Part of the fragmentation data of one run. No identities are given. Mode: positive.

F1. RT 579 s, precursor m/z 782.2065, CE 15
[
	129.103; 100
	110.071; 86
	120.080; 58
	235.118; 58
	778.892; 56
	765.380; 54
	169.096; 50
	130.051; 44
	777.535; 39
	687.339; 38
	779.372; 37
	741.049; 35
	779.528; 34
	773.645; 34
	171.114; 32
	746.005; 31
	758.818; 31
	778.094; 31
	256.123; 30
	141.102; 30
	779.397; 30
	728.518; 30
	747.886; 29
	738.517; 29
	776.939; 29
	770.166; 29
	592.308; 28
	116.071; 28
	102.055; 27
	115.087; 27
	733.870; 27
	186.087; 27
]

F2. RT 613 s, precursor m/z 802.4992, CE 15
[
	129.102; 100
	110.072; 94
	120.080; 80
	136.077; 36
	796.103; 30
	130.051; 28
	226.119; 27
	761.646; 26
	155.082; 26
	235.115; 23
	169.133; 23
	736.053; 22
	768.719; 21
	686.357; 20
	750.394; 19
	765.225; 19
	769.055; 19
	330.074; 19
	639.851; 19
	129.067; 19
	763.587; 19
	794.511; 18
	693.906; 18
	201.124; 18
	741.246; 18
	793.397; 17
	212.100; 17
	754.962; 17
	720.363; 17
	799.495; 17
	786.656; 16
	758.372; 16
	704.684; 16
	781.915; 16
	704.132; 16
	710.944; 15
]

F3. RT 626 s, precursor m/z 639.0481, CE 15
[
	120.081; 100
	110.069; 77
	129.104; 50
	267.180; 40
	582.822; 35
	110.073; 35
	526.930; 34
	129.099; 34
	590.027; 33
	119.088; 32
	600.295; 31
	492.181; 31
	211.142; 31
	455.100; 30
	375.987; 30
	549.302; 29
	156.080; 28
	533.279; 28
	628.923; 28
	631.107; 28
	601.344; 27
	530.793; 26
	265.161; 25
	423.173; 25
	183.143; 25
	116.059; 25
	429.312; 24
	240.101; 24
	614.346; 24
	171.825; 23
	481.753; 23
	174.007; 22
	636.655; 22
	605.841; 22
	459.171; 21
	580.836; 21
]

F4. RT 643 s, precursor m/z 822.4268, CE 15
[
	136.076; 100
	129.103; 91
	120.081; 82
	110.071; 54
	159.980; 41
	123.134; 40
	136.061; 35
	226.155; 33
	618.323; 30
	236.111; 29
	171.973; 26
	240.134; 23
	820.432; 22
	765.988; 22
	808.025; 21
	167.083; 21
	133.158; 20
	159.831; 20
	614.355; 20
	174.971; 19
	167.832; 18
	226.117; 18
	775.766; 18
	251.150; 17
	820.056; 17
	170.216; 17
	207.112; 17
	193.204; 16
	166.885; 16
	136.026; 15
	209.090; 14
	104.053; 14
	152.086; 13
	249.158; 13
	243.110; 13
	226.126; 13
]

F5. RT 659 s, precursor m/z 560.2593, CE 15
[
	560.260; 100
	542.249; 4
	543.253; 1
	259.940; 1
	416.397; 1
	264.994; 1
	349.907; 1
	229.179; 1
	328.219; 1
	111.920; 1
]

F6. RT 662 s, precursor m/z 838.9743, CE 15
[
	110.072; 100
	129.103; 89
	774.661; 82
	830.590; 66
	120.080; 55
	790.632; 47
	812.417; 46
	774.003; 46
	120.084; 44
	732.814; 43
	201.122; 41
	711.494; 37
	710.521; 37
	792.656; 35
	720.509; 34
	786.121; 33
	681.380; 33
	159.091; 32
	657.016; 32
	686.532; 32
	826.995; 32
	792.765; 32
	825.396; 32
	820.761; 32
	812.917; 30
	822.057; 30
	712.377; 30
	195.076; 29
	169.098; 28
	740.665; 28
	199.107; 28
	662.378; 28
	789.225; 28
	740.461; 28
	673.691; 27
	761.118; 27
]

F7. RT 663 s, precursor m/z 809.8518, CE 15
[
	129.102; 100
	136.075; 97
	785.300; 95
	806.203; 71
	792.427; 68
	701.723; 67
	739.846; 62
	120.082; 62
	697.975; 56
	776.932; 52
	770.422; 52
	771.607; 52
	767.593; 51
	110.072; 50
	746.598; 47
	802.849; 47
	766.568; 46
	653.870; 45
	197.128; 41
	753.103; 41
	178.132; 39
	713.542; 39
	770.598; 39
	754.873; 39
	168.110; 38
	796.509; 38
	716.504; 37
	787.234; 37
	790.163; 36
	542.241; 36
	212.103; 36
	748.390; 36
	184.074; 36
	666.812; 35
	499.236; 34
	784.412; 34
]

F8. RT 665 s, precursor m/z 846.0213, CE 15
[
	282.262; 100
	120.082; 77
	110.072; 75
	136.076; 53
	818.327; 48
	777.597; 48
	785.904; 40
	818.202; 39
	803.182; 39
	832.385; 39
	840.952; 39
	778.045; 36
	129.106; 35
	698.731; 35
	658.312; 32
	740.421; 31
	209.095; 30
	803.787; 30
	643.397; 30
	810.555; 28
	129.102; 28
	794.405; 28
	831.439; 28
	159.093; 27
	130.067; 27
	830.088; 26
	824.484; 26
	710.819; 26
	183.147; 25
	707.030; 25
	747.875; 25
	829.671; 24
	722.096; 24
	251.100; 24
	392.016; 23
	769.626; 23
]

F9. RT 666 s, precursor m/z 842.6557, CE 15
[
	129.104; 100
	818.647; 93
	110.072; 90
	136.075; 68
	798.250; 64
	758.914; 62
	828.367; 59
	120.081; 52
	834.178; 48
	129.100; 48
	816.584; 44
	813.401; 43
	777.366; 42
	798.776; 41
	786.013; 37
	737.258; 37
	728.878; 35
	141.102; 34
	601.172; 33
	713.968; 32
	369.172; 32
	201.123; 32
	159.093; 31
	207.112; 31
	812.940; 31
	787.592; 31
	820.956; 31
	812.392; 31
	772.682; 30
	814.127; 30
	833.935; 30
	130.067; 29
	772.079; 29
	840.963; 29
	839.830; 28
	183.115; 27
]

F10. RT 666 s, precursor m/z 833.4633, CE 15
[
	129.103; 100
	136.075; 69
	120.081; 67
	110.072; 61
	815.163; 58
	823.812; 48
	810.232; 47
	796.141; 38
	781.424; 38
	204.084; 38
	136.079; 37
	138.054; 37
	790.315; 37
	183.152; 35
	782.064; 34
	773.511; 32
	632.411; 31
	731.883; 31
	802.926; 31
	159.091; 30
	102.054; 30
	818.567; 29
	747.362; 28
	136.063; 27
	817.462; 27
	187.142; 27
	746.311; 26
	241.084; 26
	604.807; 26
	722.498; 26
	759.926; 25
	155.083; 24
	746.425; 24
	692.116; 24
	824.600; 24
	428.189; 22
]

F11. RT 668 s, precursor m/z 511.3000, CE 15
[
	511.300; 100
	455.236; 4
	201.804; 2
	183.115; 2
	119.085; 2
	142.076; 2
	185.134; 2
	368.289; 1
	126.054; 1
	195.120; 1
	145.100; 1
	179.066; 1
	285.225; 1
	497.269; 1
	123.117; 1
	353.114; 1
	347.242; 1
	493.284; 1
	428.705; 1
	467.304; 1
	237.064; 1
	369.304; 1
	155.084; 1
	212.147; 1
	425.224; 1
	122.099; 1
	184.090; 1
	251.175; 1
	261.139; 1
	395.205; 1
	267.211; 1
	295.130; 1
	453.256; 1
	471.304; 1
	105.069; 1
	379.225; 1
]

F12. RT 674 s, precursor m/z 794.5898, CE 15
[
	120.080; 100
	714.967; 59
	705.596; 53
	713.362; 47
	621.664; 46
	136.075; 44
	129.101; 43
	719.021; 42
	766.749; 42
	619.753; 41
	717.799; 36
	572.305; 35
	136.079; 35
	187.072; 33
	400.180; 33
	720.388; 32
	779.030; 32
	617.725; 31
	786.212; 31
	702.564; 30
	758.276; 30
	376.161; 29
	781.416; 29
	240.138; 29
	600.830; 29
	658.962; 28
	673.103; 28
	790.772; 27
	183.151; 27
	234.127; 27
	662.456; 27
	626.320; 26
	781.202; 26
	265.193; 26
	518.247; 26
	785.437; 26
]

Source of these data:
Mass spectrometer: Waters SYNAPT G2-S
